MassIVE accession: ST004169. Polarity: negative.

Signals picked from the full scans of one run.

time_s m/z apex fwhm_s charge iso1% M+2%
580 184.000 8.5e4 10 - - -
582 226.001 3.1e5 14 - - -
582 150.000 2.5e5 68 - - -
582 182.011 2.3e5 14 - - -
582 538.125 1.9e5 14 - - -
582 314.017 1.6e5 14 - - -
582 587.027 1.4e5 10 - - -
582 215.019 1.3e5 20 - - -
582 219.977 1.1e5 14 - - -
582 165.996 1.0e5 50 - - -
582 368.035 9.5e4 42 - - -
584 205.034 1.1e6 14 - - -
584 152.985 7.5e5 16 - - -
584 241.010 2.9e5 14 - - -
584 350.090 2.6e5 14 - - -
584 290.007 1.8e5 8 - - -
584 173.044 1.4e5 111 - - -
584 183.065 1.3e5 70 - - -
584 125.096 9.7e4 14 - - -
586 404.012 5.2e5 14 - - -
586 145.085 1.6e5 133 - - -
586 928.100 1.5e5 8 - - -
586 102.063 1.4e5 70 - - -
586 167.070 9.7e4 42 - - -
588 333.013 1.3e6 16 1 10 -
588 744.081 8.8e5 14 1 21 -
588 152.001 8.7e5 14 - - -
588 371.536 7.5e5 14 2 24 -
588 460.026 7.2e5 14 - - -
588 364.080 5.7e5 14 - - -
588 725.105 2.4e5 10 - - -
588 177.988 2.0e5 40 - - -
588 91.030 1.9e5 42 - - -
588 250.972 1.6e5 10 - - -
588 481.048 1.4e5 8 - - -
588 160.060 1.2e5 41 - - -
588 165.978 1.1e5 44 - - -
588 127.050 1.1e5 52 - - -
588 96.976 1.1e5 20 - - -
590 527.954 7.5e5 16 1 20 -
